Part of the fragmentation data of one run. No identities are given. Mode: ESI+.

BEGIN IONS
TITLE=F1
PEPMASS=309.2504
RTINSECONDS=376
306.732 100
181.116 64
306.760 61
307.231 61
270.178 57
306.227 57
167.137 53
250.253 51
184.133 49
214.917 49
133.970 47
249.149 47
272.180 44
291.226 44
255.044 43
149.018 41
164.981 41
191.177 40
244.206 40
END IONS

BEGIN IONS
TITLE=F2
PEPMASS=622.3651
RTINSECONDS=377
355.162 100
498.211 41
290.171 40
244.136 31
345.215 29
273.122 28
620.320 26
266.117 24
291.183 23
251.152 21
309.248 20
265.120 19
445.201 19
364.222 18
134.095 18
163.111 18
604.273 18
445.243 17
550.331 17
482.223 17
620.375 17
525.787 16
615.332 16
620.103 16
216.135 16
269.182 16
191.117 15
295.171 15
301.139 15
390.216 15
500.238 15
155.022 15
467.696 15
616.018 15
175.034 15
332.215 15
END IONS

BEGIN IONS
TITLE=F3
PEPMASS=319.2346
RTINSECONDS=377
176.120 100
286.254 86
317.215 86
120.963 83
221.150 78
175.148 71
303.268 67
125.091 64
219.170 62
317.116 62
145.098 60
260.817 60
301.133 50
END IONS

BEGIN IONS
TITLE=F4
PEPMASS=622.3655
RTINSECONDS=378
355.164 100
290.174 27
356.168 25
266.116 14
373.170 11
216.145 9
156.082 9
134.093 9
273.121 8
357.218 8
290.212 8
412.739 7
347.229 7
482.233 7
523.270 7
555.313 7
498.230 6
331.230 6
358.197 6
267.119 6
115.085 5
293.254 5
189.049 5
211.079 5
386.792 5
561.840 5
348.211 5
416.234 5
479.216 5
216.167 5
362.200 5
271.093 5
575.717 5
603.291 5
243.083 5
299.160 5
END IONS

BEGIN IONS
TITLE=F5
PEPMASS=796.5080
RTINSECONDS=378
724.420 100
725.434 41
627.373 28
502.259 18
375.252 17
543.303 16
746.242 16
525.213 15
376.274 15
455.176 14
768.485 14
393.202 14
441.904 13
611.828 13
566.215 13
724.580 12
794.479 12
153.141 11
406.722 11
465.269 11
698.400 11
405.247 11
475.176 11
494.283 11
725.219 11
413.713 10
435.396 10
459.302 10
642.387 10
656.214 10
752.467 10
252.154 10
401.256 10
726.483 10
727.435 10
727.493 10
END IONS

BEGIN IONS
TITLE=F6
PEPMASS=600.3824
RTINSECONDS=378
244.134 100
357.239 21
245.137 13
134.098 12
358.243 8
268.191 4
200.138 3
598.385 3
229.112 3
263.139 3
END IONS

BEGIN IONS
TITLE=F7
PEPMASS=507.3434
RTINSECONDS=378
488.418 100
325.208 79
109.066 74
445.798 69
505.317 63
426.274 61
348.226 59
222.128 58
306.236 58
348.121 56
427.306 56
434.193 53
469.928 53
242.119 52
328.336 52
251.044 51
269.084 50
342.266 50
505.223 50
125.105 49
273.100 49
402.142 49
491.761 49
421.208 48
427.401 48
489.390 48
289.132 47
200.101 46
287.163 46
302.147 46
307.234 46
380.200 46
392.206 46
449.262 46
367.137 44
391.218 44
END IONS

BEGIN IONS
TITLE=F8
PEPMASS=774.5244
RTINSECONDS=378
311.198 100
198.112 96
180.103 77
254.175 42
237.149 42
312.197 42
482.319 38
336.222 36
170.122 32
375.242 27
376.266 27
351.227 26
771.496 26
181.105 23
633.420 23
369.236 22
377.204 22
622.332 21
236.162 21
660.426 19
483.329 19
295.213 19
490.315 18
355.225 18
370.248 18
623.355 18
493.324 18
564.359 17
354.226 17
137.094 15
199.116 15
492.304 15
547.357 15
171.122 14
405.294 14
452.330 14
END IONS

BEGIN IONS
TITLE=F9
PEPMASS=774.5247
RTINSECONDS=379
180.101 100
198.114 76
311.195 76
170.118 42
354.228 39
564.367 37
237.149 33
351.227 31
375.246 24
451.280 24
254.175 23
548.338 22
312.200 21
771.497 19
236.163 19
181.102 18
482.315 17
661.411 17
492.292 16
369.236 16
336.217 15
448.272 15
197.129 14
295.200 14
137.096 14
280.153 14
490.270 13
234.148 13
142.087 13
634.420 12
194.120 12
337.221 11
355.240 11
483.332 11
334.204 11
633.431 11
END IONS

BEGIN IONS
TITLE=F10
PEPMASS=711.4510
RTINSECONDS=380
375.250 100
612.360 46
613.370 36
289.161 29
623.422 27
464.270 26
514.080 26
288.158 24
310.241 24
365.173 24
614.354 24
345.226 24
415.196 24
390.270 23
227.068 22
356.181 22
709.443 22
335.145 21
407.212 20
533.319 20
423.728 19
500.219 19
669.341 19
276.196 19
299.074 19
337.187 19
360.288 19
392.260 19
319.156 18
361.298 18
397.260 18
585.336 18
185.087 18
305.132 18
406.714 18
418.237 18
END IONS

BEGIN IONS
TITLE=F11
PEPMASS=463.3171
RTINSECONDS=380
377.208 100
142.078 86
119.102 74
294.734 74
312.670 74
319.813 74
327.652 71
323.824 66
461.306 66
216.132 62
317.125 62
337.184 62
460.864 62
167.083 60
446.277 59
263.065 58
325.220 58
447.341 58
416.157 57
256.970 55
287.140 54
343.032 54
147.074 53
375.255 53
188.071 51
461.390 51
98.035 50
460.296 50
356.305 47
109.064 46
161.095 46
END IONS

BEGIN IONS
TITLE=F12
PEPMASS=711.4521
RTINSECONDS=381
375.249 100
288.158 89
612.357 84
613.373 59
614.369 43
360.293 42
319.158 37
397.257 36
224.044 32
114.092 31
203.075 30
412.727 30
415.755 29
222.181 29
584.330 28
377.246 28
539.344 28
377.141 27
424.891 27
534.835 27
282.965 26
414.719 26
709.451 26
202.177 26
413.207 26
202.089 25
205.067 25
359.688 25
594.318 25
243.107 24
259.158 24
354.264 24
403.231 24
408.743 24
471.243 24
302.223 24
END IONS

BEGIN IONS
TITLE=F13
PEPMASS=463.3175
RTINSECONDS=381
337.165 100
461.370 86
251.188 84
417.326 81
328.657 79
197.193 77
171.083 76
243.120 74
127.032 71
127.017 70
156.077 67
256.972 67
437.690 67
245.233 66
329.180 66
371.131 63
203.069 61
265.065 61
137.062 60
393.199 60
239.098 59
461.791 59
134.095 57
317.830 57
393.112 57
186.003 56
316.081 56
317.121 56
359.220 54
391.204 54
407.184 54
421.204 54
238.108 53
319.229 53
98.094 51
239.058 51
END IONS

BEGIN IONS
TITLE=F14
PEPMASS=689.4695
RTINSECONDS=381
622.343 100
100.114 82
375.255 70
442.286 48
443.293 47
623.348 37
198.111 35
424.287 34
297.222 32
325.203 31
376.253 31
107.081 29
153.099 24
180.143 23
238.183 23
214.186 22
333.093 22
499.222 22
434.284 21
670.210 21
298.228 20
266.119 20
493.251 20
180.101 19
661.469 19
423.719 19
468.656 19
534.352 19
244.116 18
624.362 18
686.381 18
221.165 17
501.398 17
309.172 17
360.186 17
576.375 17
END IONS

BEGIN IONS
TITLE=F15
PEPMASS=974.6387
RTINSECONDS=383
622.346 100
623.349 34
624.347 15
375.253 7
376.255 3
END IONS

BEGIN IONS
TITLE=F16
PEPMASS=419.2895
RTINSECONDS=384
147.084 100
124.851 93
416.209 78
146.071 74
333.169 72
353.209 71
176.073 68
289.145 67
381.259 64
266.109 63
280.097 63
371.222 61
404.298 61
199.150 57
294.139 56
301.680 56
404.266 56
362.319 54
165.094 53
337.135 53
340.171 53
283.236 51
239.079 50
171.054 49
375.166 49
381.290 49
417.310 49
417.259 46
359.234 42
END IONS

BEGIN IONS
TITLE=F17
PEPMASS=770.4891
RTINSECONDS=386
375.249 100
376.253 30
170.117 15
180.101 12
371.181 12
673.410 12
358.241 11
450.352 11
377.252 10
418.259 9
708.173 9
710.447 8
200.114 8
310.173 8
336.219 8
419.295 8
346.163 8
405.279 7
402.268 7
538.374 7
589.386 7
407.243 7
712.469 7
134.999 7
465.298 7
503.234 7
170.152 6
176.065 6
282.235 6
449.176 6
674.413 6
725.336 6
179.132 6
420.281 6
459.263 6
478.358 6
END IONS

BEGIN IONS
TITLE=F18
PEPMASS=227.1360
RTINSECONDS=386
121.064 100
165.091 26
186.959 12
122.067 11
214.128 10
166.102 9
133.085 8
147.080 8
145.927 8
48.927 6
119.047 6
205.111 6
201.115 5
83.978 5
171.041 5
139.071 5
135.083 5
183.100 5
174.054 5
129.095 5
164.984 5
165.035 5
223.124 5
101.024 5
106.080 5
174.979 5
195.112 5
120.948 4
175.011 4
179.045 4
221.044 4
149.096 4
173.134 4
177.099 4
193.016 4
194.132 4
END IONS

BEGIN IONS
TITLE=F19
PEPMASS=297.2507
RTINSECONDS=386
183.140 100
251.238 60
169.158 18
184.140 17
279.230 15
252.236 15
93.073 9
167.145 9
153.122 7
177.130 7
221.142 7
294.744 7
141.123 7
165.158 7
109.101 7
163.146 7
193.163 6
259.130 6
181.124 6
185.144 6
223.211 6
261.187 6
262.236 6
100.992 6
137.977 6
110.101 6
113.062 6
137.097 6
149.020 6
258.256 6
295.161 6
95.089 6
119.086 6
253.210 6
125.091 6
157.879 6
END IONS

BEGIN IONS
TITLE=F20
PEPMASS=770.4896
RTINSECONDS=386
375.251 100
376.258 41
674.418 23
710.450 21
180.098 16
100.114 12
133.088 10
630.480 10
311.233 9
354.234 8
533.626 8
198.138 8
342.954 8
613.389 8
393.251 7
568.916 7
711.449 7
237.145 7
311.193 7
325.035 7
459.310 7
615.416 7
767.559 7
438.165 7
461.137 7
482.327 7
338.299 7
409.238 7
463.284 7
366.211 6
277.152 6
419.308 6
421.227 6
461.169 6
254.240 6
329.216 6
END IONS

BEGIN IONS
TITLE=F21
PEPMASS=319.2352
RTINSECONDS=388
183.102 100
239.123 31
303.235 29
181.937 22
267.088 21
201.118 19
253.087 18
127.147 18
283.271 18
273.169 17
315.219 17
165.127 17
244.151 17
304.253 17
165.166 17
135.122 16
279.246 16
231.176 15
232.855 15
285.222 15
228.149 15
277.103 15
100.108 14
212.066 14
233.152 14
234.028 14
249.914 14
251.079 14
298.967 14
306.224 14
315.134 14
191.040 14
251.236 14
END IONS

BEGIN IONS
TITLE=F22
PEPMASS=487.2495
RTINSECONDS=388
224.130 100
390.175 53
240.154 46
192.059 45
121.114 43
230.073 43
407.313 42
336.235 40
170.121 40
199.148 40
265.092 40
341.218 40
407.345 38
231.082 36
372.236 36
114.097 36
331.216 36
271.157 35
323.177 35
178.053 34
360.149 34
365.139 34
376.258 34
91.049 33
105.069 33
237.149 33
291.064 33
325.190 33
383.178 33
465.218 33
376.184 33
446.231 33
452.290 32
295.083 31
421.180 31
484.172 31
END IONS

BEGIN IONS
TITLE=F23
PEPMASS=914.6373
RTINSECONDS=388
562.348 100
563.352 41
375.255 19
564.363 11
526.601 9
354.909 8
491.289 8
505.295 8
134.997 7
533.237 7
551.219 7
562.949 7
838.348 7
558.850 7
624.750 7
417.294 6
431.214 6
505.349 6
315.003 6
376.249 6
421.773 6
521.037 6
912.498 6
912.599 6
163.109 6
353.199 6
363.206 6
540.375 6
349.202 6
409.307 6
440.734 6
487.222 6
259.130 6
501.296 6
543.303 6
291.159 6
END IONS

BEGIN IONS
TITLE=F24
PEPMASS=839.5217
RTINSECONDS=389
487.234 100
488.236 38
489.232 25
490.234 8
375.249 6
491.250 6
END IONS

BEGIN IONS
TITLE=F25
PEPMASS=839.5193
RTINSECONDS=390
487.233 100
489.232 47
488.232 47
490.237 12
390.178 5
376.253 4
265.111 3
END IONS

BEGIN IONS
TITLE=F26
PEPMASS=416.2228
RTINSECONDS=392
270.162 100
114.090 88
380.228 78
396.306 68
139.014 61
216.147 60
226.116 56
305.132 55
115.089 53
127.107 53
271.158 53
316.113 53
230.133 49
204.137 47
342.141 47
206.091 46
326.227 46
403.119 46
92.058 45
111.036 45
199.145 45
254.167 45
279.246 45
414.402 45
265.140 44
272.172 44
364.223 44
397.233 44
174.071 43
228.134 43
264.137 43
357.233 42
373.196 42
378.247 42
107.089 41
141.045 41
END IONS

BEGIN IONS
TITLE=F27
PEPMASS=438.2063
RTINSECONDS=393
171.130 100
175.118 96
259.142 96
270.132 96
207.080 90
264.127 84
301.207 82
352.155 82
334.016 79
339.192 79
400.730 79
197.047 77
382.192 75
409.233 75
415.231 75
220.045 74
371.162 74
419.254 72
420.322 72
153.113 70
294.221 70
315.194 70
360.210 70
391.201 70
421.335 70
435.457 70
276.225 68
228.164 67
279.122 67
422.282 67
139.112 65
221.147 65
253.201 65
348.144 65
436.185 65
171.077 63
END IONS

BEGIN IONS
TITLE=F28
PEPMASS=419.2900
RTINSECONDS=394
380.232 100
183.078 85
114.090 83
272.177 78
254.166 77
117.026 74
381.257 67
417.220 66
120.089 63
233.127 63
274.245 62
275.181 60
141.045 57
188.081 57
201.162 57
333.871 57
167.063 55
161.135 54
331.213 54
379.273 54
382.237 54
391.225 54
115.091 53
194.154 53
271.324 53
364.217 53
166.962 52
219.181 52
336.194 52
149.030 51
237.138 51
238.139 51
385.259 51
380.288 50
274.179 49
147.119 48
END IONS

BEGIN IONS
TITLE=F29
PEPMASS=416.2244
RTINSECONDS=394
381.245 100
237.135 82
131.094 79
380.233 78
219.186 74
272.180 73
115.093 71
339.246 71
169.083 62
382.229 52
159.124 48
95.087 47
159.073 46
114.094 45
160.124 44
257.157 44
397.316 44
115.142 43
362.219 43
365.210 43
413.174 43
414.204 43
156.144 42
365.145 42
93.068 41
119.084 41
297.187 40
274.186 39
125.107 39
329.227 38
331.114 38
157.065 36
163.106 36
143.051 35
298.953 35
133.101 34
END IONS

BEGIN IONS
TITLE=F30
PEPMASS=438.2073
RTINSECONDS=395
145.026 100
436.194 95
157.104 84
175.105 78
219.122 75
112.990 73
227.002 73
268.933 72
179.050 69
212.164 69
436.446 67
106.092 66
159.088 66
352.189 66
161.095 64
371.138 64
277.141 62
408.267 62
435.256 61
354.799 59
191.023 58
393.246 56
381.181 55
369.291 52
406.242 52
371.173 42
END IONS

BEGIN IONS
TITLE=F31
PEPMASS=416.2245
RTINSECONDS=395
114.094 100
201.167 62
380.240 50
254.172 41
272.170 38
218.184 33
169.056 29
193.198 29
77.088 28
381.253 28
256.167 27
115.032 26
300.196 26
362.209 25
386.716 25
115.102 24
230.115 24
120.096 23
317.110 23
254.208 23
263.128 23
382.235 23
109.116 22
258.035 22
107.084 22
169.081 22
171.076 22
188.013 22
291.708 22
401.355 22
119.089 21
139.116 21
219.166 21
358.052 21
110.095 21
265.159 21
END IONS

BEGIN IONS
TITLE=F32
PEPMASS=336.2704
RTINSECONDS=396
133.090 100
333.253 75
149.035 67
252.160 67
334.240 66
267.230 63
50.954 62
303.233 61
171.100 59
235.112 58
121.101 57
298.179 57
333.162 55
149.095 54
205.882 50
262.222 50
295.964 49
275.085 47
90.865 46
205.851 46
END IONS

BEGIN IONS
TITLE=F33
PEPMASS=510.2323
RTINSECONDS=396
476.335 100
508.361 92
507.333 46
178.121 42
444.309 35
133.101 28
161.095 26
477.337 25
374.276 25
445.316 24
266.174 21
252.125 20
179.121 19
233.139 19
135.082 18
296.121 18
177.112 18
495.386 17
258.176 16
143.103 16
199.156 16
485.800 16
125.060 15
375.244 15
418.326 15
450.206 15
134.104 14
470.207 14
139.039 14
362.246 14
478.354 14
109.103 14
131.048 14
147.115 14
380.199 14
164.146 13
END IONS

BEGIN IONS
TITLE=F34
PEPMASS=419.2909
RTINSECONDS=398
417.287 100
417.222 88
114.092 71
133.117 69
221.168 69
238.833 66
375.277 64
398.832 62
257.150 60
274.179 60
315.285 59
352.708 59
416.223 56
343.226 54
105.068 53
109.068 53
121.103 52
357.198 52
149.027 50
139.110 49
401.331 49
215.147 48
167.055 47
273.181 47
290.181 47
361.289 47
410.240 47
181.078 46
272.169 46
282.152 46
287.139 46
351.258 46
366.172 46
150.088 44
201.170 44
343.923 43
END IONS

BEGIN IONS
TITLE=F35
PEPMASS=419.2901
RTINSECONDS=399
416.213 100
335.265 97
417.243 87
417.135 80
280.260 78
417.276 76
416.271 75
126.099 71
263.116 71
288.162 71
417.213 71
417.354 71
395.700 67
295.167 66
364.214 66
383.227 62
399.051 62
111.072 61
292.242 61
397.269 61
352.917 59
343.184 58
381.250 58
272.170 57
299.143 57
376.245 57
247.190 55
339.243 55
357.838 55
403.225 55
383.048 54
114.088 53
122.099 53
177.151 53
260.178 53
335.308 53
END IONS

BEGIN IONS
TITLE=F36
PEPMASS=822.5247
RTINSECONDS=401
736.423 100
557.336 48
376.253 45
327.238 41
737.430 38
467.275 35
335.254 33
794.483 33
375.249 32
575.135 32
434.193 32
415.131 31
736.524 31
321.130 30
485.314 30
819.497 30
316.180 29
319.229 28
331.233 28
778.517 28
820.859 28
163.101 27
443.277 27
583.971 27
307.182 26
381.151 26
545.340 26
647.386 26
788.261 26
817.005 26
334.235 26
377.246 26
478.284 26
379.917 25
448.090 25
566.347 25
END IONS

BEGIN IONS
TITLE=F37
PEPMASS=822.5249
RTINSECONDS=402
736.436 100
737.435 55
375.248 31
738.424 25
640.355 24
557.327 21
725.429 21
639.360 20
593.371 20
261.138 17
753.428 17
641.401 16
752.968 16
812.745 16
165.099 15
594.361 14
819.810 14
124.039 14
805.253 14
821.018 13
414.277 12
329.191 12
367.232 12
441.197 12
751.484 12
517.241 12
735.482 12
351.264 12
516.798 12
300.165 11
679.429 11
309.162 11
460.291 11
566.365 11
611.359 11
621.356 11
END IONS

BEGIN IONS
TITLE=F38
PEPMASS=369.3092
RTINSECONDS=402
227.129 100
228.127 31
351.276 21
283.165 20
142.084 20
144.038 20
166.100 18
195.136 18
280.234 18
353.216 18
117.054 17
149.020 17
165.094 17
353.267 17
213.069 16
354.227 16
367.224 16
247.200 15
331.211 15
113.053 15
290.151 15
327.216 15
350.262 15
121.059 15
204.924 14
328.188 14
133.085 14
215.177 13
298.221 13
367.278 13
END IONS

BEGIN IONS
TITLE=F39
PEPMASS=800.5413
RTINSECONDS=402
798.495 100
194.116 26
325.212 21
726.444 18
249.151 14
184.135 14
266.175 12
292.151 11
502.284 9
166.123 9
477.290 9
192.138 9
380.235 8
248.165 8
307.195 8
362.230 8
375.254 8
660.436 7
195.120 7
494.312 7
193.135 7
440.236 7
212.125 6
590.378 6
728.475 6
797.491 6
534.393 6
686.456 6
363.231 5
609.271 5
196.126 5
382.243 5
753.284 5
574.380 5
232.141 5
599.207 5
END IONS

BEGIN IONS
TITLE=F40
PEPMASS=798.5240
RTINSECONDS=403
325.211 100
726.441 73
194.118 52
212.129 52
362.230 45
590.375 41
494.328 38
477.289 35
195.121 35
248.164 32
460.284 29
381.238 28
477.316 27
431.283 26
211.142 24
184.134 23
380.236 23
249.149 22
135.084 20
530.962 20
795.509 20
292.152 19
727.446 18
728.427 18
660.484 17
327.222 16
502.280 16
307.206 16
421.282 16
543.312 16
449.285 15
187.154 15
362.303 15
359.272 15
414.246 15
787.427 15
END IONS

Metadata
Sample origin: Cyanobacteria
Mass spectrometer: maXis
Preparation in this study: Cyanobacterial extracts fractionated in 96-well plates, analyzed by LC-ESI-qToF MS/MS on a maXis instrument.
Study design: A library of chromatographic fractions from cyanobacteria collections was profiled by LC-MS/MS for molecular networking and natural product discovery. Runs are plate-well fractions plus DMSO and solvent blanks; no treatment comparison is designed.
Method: LC-ESI-qToF MS/MS, maXis
Dataset: Cyanobacteria
Repository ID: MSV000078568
